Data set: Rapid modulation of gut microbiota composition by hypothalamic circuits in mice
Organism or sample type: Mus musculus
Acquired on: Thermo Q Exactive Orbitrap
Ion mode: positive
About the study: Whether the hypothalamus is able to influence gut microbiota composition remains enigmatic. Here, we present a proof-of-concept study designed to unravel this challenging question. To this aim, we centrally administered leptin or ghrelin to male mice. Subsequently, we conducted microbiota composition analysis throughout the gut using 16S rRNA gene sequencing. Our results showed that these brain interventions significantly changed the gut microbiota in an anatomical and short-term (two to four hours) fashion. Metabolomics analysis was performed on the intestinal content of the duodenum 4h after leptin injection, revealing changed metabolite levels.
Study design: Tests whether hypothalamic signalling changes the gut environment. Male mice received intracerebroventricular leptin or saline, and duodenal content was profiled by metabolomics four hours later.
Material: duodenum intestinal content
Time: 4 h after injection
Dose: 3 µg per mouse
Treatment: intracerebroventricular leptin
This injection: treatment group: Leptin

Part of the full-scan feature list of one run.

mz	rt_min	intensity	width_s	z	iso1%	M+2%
403.1972	9.36	2.9e5	13	-	-	-
243.1336	9.36	2.5e5	13	-	-	-
405.2127	9.36	2.1e5	16	-	-	-
134.1175	9.36	2.1e5	10	-	-	-
513.3027	9.36	1.6e5	13	-	-	-
132.0614	9.36	7.8e4	55	-	-	-
81.0252	9.36	6.4e4	45	-	-	-
304.1862	9.42	1.5e6	13	1	14	-
217.1545	9.42	1.4e6	13	-	-	-
357.2127	9.42	1.2e6	39	1	14	-
202.1185	9.42	1.2e6	26	1	11	-
477.2814	9.42	1.2e6	13	1	26	-
79.0291	9.42	6.4e5	74	-	-	-
401.2390	9.42	4.7e5	39	-	-	-
318.1478	9.42	4.5e5	16	-	-	-
501.3024	9.42	2.4e5	13	-	-	-
336.1581	9.42	2.4e5	10	-	-	-
419.2497	9.42	2.3e5	48	-	-	-
442.2655	9.42	2.2e5	16	-	-	-
433.2288	9.42	1.9e5	10	-	-	-
717.3350	9.42	1.8e5	19	-	-	-
344.1635	9.42	1.6e5	13	-	-	-
488.2704	9.42	1.5e5	48	-	-	-
579.3502	9.42	1.4e5	13	-	-	-
70.0649	9.42	1.3e5	35	-	-	-
421.2103	9.42	1.1e5	16	-	-	-
106.0525	9.42	1.0e5	29	-	-	-
334.1856	9.47	1.3e6	13	1	13	-
164.1281	9.47	9.3e5	13	-	-	-
86.0964	9.47	8.7e5	29	-	-	-
446.2605	9.47	5.5e5	23	-	-	-
389.2389	9.47	5.5e5	19	-	-	-
111.0554	9.47	3.5e5	70	-	-	-
160.0967	9.47	2.8e5	16	-	-	-
154.1001	9.47	2.4e5	10	-	-	-
247.1109	9.47	1.8e5	32	-	-	-
128.0818	9.47	1.5e5	32	-	-	-
186.1124	9.47	1.3e5	26	-	-	-
407.1948	9.47	9.4e4	32	-	-	-
75.0998	9.47	4.4e4	29	-	-	-
456.2811	9.53	1.8e6	13	1	23	-
215.1389	9.53	1.8e6	26	1	10	-
377.1847	9.53	1.8e6	10	-	-	-
397.2440	9.53	1.3e6	19	1	18	-
147.0764	9.53	1.0e6	16	-	-	-
330.2019	9.53	6.5e5	26	-	-	-
417.2338	9.53	5.4e5	19	-	-	-
614.3515	9.53	3.6e5	19	-	-	-
346.1968	9.53	2.3e5	16	-	-	-
174.1124	9.53	2.0e5	29	-	-	-
516.3018	9.53	9.3e4	48	-	-	-
95.0635	9.53	6.1e4	23	-	-	-
118.0919	9.58	1.9e6	10	-	-	-
118.0515	9.58	1.5e6	10	-	-	-
295.1284	9.58	7.2e5	13	-	-	-
543.3134	9.58	5.3e5	13	-	-	-
462.2345	9.58	5.1e5	16	-	-	-
589.3415	9.58	4.3e5	13	-	-	-
613.3549	9.58	3.3e5	23	-	-	-
350.1717	9.58	3.2e5	23	-	-	-
460.2759	9.58	3.1e5	23	-	-	-
190.1073	9.58	2.7e5	19	-	-	-
142.0862	9.58	2.6e5	16	-	-	-
759.5719	9.58	2.6e5	26	1	48	-
391.1982	9.58	1.7e5	23	-	-	-
527.3181	9.58	1.7e5	23	-	-	-
73.0775	9.58	1.5e5	23	-	-	-
504.3020	9.58	1.4e5	19	-	-	-
338.1705	9.58	1.4e5	26	-	-	-
557.3284	9.58	1.3e5	19	-	-	-
167.0815	9.58	1.1e5	19	-	-	-
357.3552	9.58	1.0e5	65	-	-	-
380.1809	9.58	1.0e5	32	-	-	-
184.9855	9.58	9.6e4	35	-	-	-
123.0855	9.58	9.5e4	32	-	-	-
518.2814	9.58	9.5e4	35	-	-	-
84.0443	9.58	7.5e4	52	-	-	-
73.0842	9.63	1.4e6	13	-	-	-
159.1127	9.63	8.9e5	13	-	-	-
318.1656	9.63	6.6e5	19	-	-	-
123.1027	9.63	5.2e5	13	-	-	-
136.0427	9.63	5.2e5	16	-	-	-
403.2184	9.63	5.1e5	13	-	-	-
378.1655	9.63	2.4e5	16	-	-	-
96.0808	9.63	2.0e5	26	-	-	-
605.3286	9.63	1.8e5	13	-	-	-
322.1426	9.63	1.8e5	23	-	-	-
125.1065	9.63	1.7e5	16	-	-	-
382.1968	9.63	1.7e5	19	-	-	-
517.2975	9.63	9.5e4	32	-	-	-
86.0964	9.69	9.0e5	29	-	-	-
520.2763	9.69	8.8e5	10	-	-	-
644.3610	9.69	7.2e5	13	-	-	-
703.3194	9.69	5.6e5	16	1	43	-
333.1949	9.69	3.7e5	16	-	-	-
486.2912	9.69	3.5e5	19	-	-	-
431.2495	9.69	3.2e5	16	-	-	-
171.1492	9.69	2.9e5	89	-	-	-
474.2552	9.69	2.8e5	13	-	-	-
547.2866	9.69	2.1e5	19	-	-	-
201.1232	9.69	2.1e5	58	-	-	-
132.0975	9.69	1.8e5	26	-	-	-
415.2662	9.69	1.5e5	13	-	-	-
499.2869	9.69	1.4e5	26	-	-	-
110.0600	9.69	1.2e5	35	-	-	-
213.1231	9.69	1.1e5	23	-	-	-
180.1017	9.69	9.6e4	26	-	-	-
372.3102	9.69	9.3e4	74	-	-	-
110.0545	9.69	8.9e4	32	-	-	-
429.2338	9.69	8.6e4	22	-	-	-
212.1489	9.69	8.5e4	29	-	-	-
174.1277	9.69	7.3e4	29	-	-	-
359.2284	9.74	1.9e6	13	-	-	-
472.2762	9.74	1.8e6	13	-	-	-
88.1120	9.74	1.7e6	16	-	-	-
272.1601	9.74	1.4e6	13	1	11	-
361.2076	9.74	1.4e6	16	1	15	-
279.1336	9.74	1.1e6	16	1	16	-
247.1286	9.74	1.1e6	19	-	-	-
613.2816	9.74	8.1e5	13	1	33	-
465.2011	9.74	7.8e5	10	-	-	-
458.2605	9.74	7.1e5	13	-	-	-
490.2871	9.74	6.8e5	16	-	-	-
376.1863	9.74	4.6e5	19	-	-	-
187.1076	9.74	4.2e5	19	-	-	-
416.2497	9.74	4.1e5	26	-	-	-
146.9803	9.74	3.9e5	61	-	-	-
242.1497	9.74	3.4e5	19	-	-	-
441.2162	9.74	3.4e5	26	-	-	-
243.1338	9.74	3.3e5	19	-	-	-
88.0393	9.74	3.0e5	93	-	-	-
488.2495	9.74	2.7e5	16	1	33	-
129.0658	9.74	2.5e5	55	-	-	-
348.1581	9.74	2.4e5	16	-	-	-
464.2171	9.74	2.3e5	10	-	-	-
492.2451	9.74	2.1e5	29	-	-	-
141.1023	9.74	1.8e5	32	-	-	-
129.1021	9.74	1.8e5	29	-	-	-
217.1182	9.74	1.6e5	16	-	-	-
127.0865	9.74	1.6e5	48	-	-	-
173.1285	9.74	1.4e5	29	-	-	-
332.1700	9.74	1.4e5	22	-	-	-
70.0651	9.74	1.3e5	19	-	-	-
474.1981	9.74	1.3e5	26	-	-	-
156.1383	9.74	1.0e5	42	-	-	-
487.2862	9.74	1.0e5	16	-	-	-
108.0576	9.74	1.0e5	19	-	-	-
131.1624	9.74	9.8e4	29	-	-	-
82.0526	9.74	9.8e4	74	-	-	-
89.0709	9.74	6.4e4	55	-	-	-
117.0739	9.74	6.3e4	48	-	-	-
132.1428	9.74	6.0e4	35	-	-	-
343.1972	9.79	1.9e6	16	1	15	-
116.0819	9.79	1.9e6	13	-	-	-
203.1389	9.79	1.5e6	16	1	9	-
141.0658	9.79	1.5e6	19	-	-	-
261.1442	9.79	1.4e6	10	-	-	-
587.3034	9.79	1.4e6	10	-	-	-
290.1706	9.79	1.3e6	22	1	11	-
294.1444	9.79	9.4e5	13	-	-	-
377.1813	9.79	8.7e5	13	-	-	-
332.1810	9.79	7.2e5	29	1	17	-
389.1816	9.79	5.9e5	13	-	-	-
334.1967	9.79	4.5e5	16	-	-	-
148.0603	9.79	4.2e5	26	-	-	-
212.1028	9.79	4.1e5	13	-	-	-
531.3125	9.79	3.0e5	16	-	-	-
423.2350	9.79	2.8e5	13	-	-	-
292.1321	9.79	2.7e5	26	-	-	-
536.2713	9.79	2.5e5	16	-	-	-
413.2389	9.79	2.1e5	13	-	-	-
504.2657	9.79	1.8e5	13	-	-	-
139.0501	9.79	1.6e5	35	-	-	-
173.0921	9.79	1.5e5	45	-	-	-
81.0474	9.79	1.3e5	29	-	-	-
415.2182	9.79	1.2e5	19	-	-	-
224.0115	9.79	9.1e4	32	-	-	-
189.1163	9.79	8.6e4	26	-	-	-
155.0814	9.79	6.8e4	58	-	-	-
158.1175	9.85	1.7e6	16	-	-	-
447.2444	9.85	5.1e5	13	-	-	-
142.1226	9.85	4.0e5	16	-	-	-
607.3086	9.85	1.0e5	13	-	-	-
245.1605	9.90	1.0e6	32	-	-	-
64.0160	9.90	6.7e5	67	-	-	-
163.1096	9.90	3.4e5	16	-	-	-
430.2654	9.90	3.2e5	35	-	-	-
168.0654	9.90	2.9e5	26	-	-	-
615.3334	9.90	1.0e5	19	-	-	-
324.1549	9.95	1.3e6	16	-	-	-
531.2772	9.95	1.2e6	13	-	-	-
191.1049	9.95	1.1e6	10	-	-	-
414.2339	9.95	6.5e5	19	-	-	-
331.1971	9.95	6.2e5	26	-	-	-
118.0660	9.95	5.4e5	19	-	-	-
403.2183	9.95	5.0e5	10	-	-	-
555.3137	9.95	3.9e5	45	-	-	-
428.2499	9.95	2.3e5	13	-	-	-
89.1154	9.95	1.2e5	39	-	-	-
118.0942	10.01	1.7e6	13	-	-	-
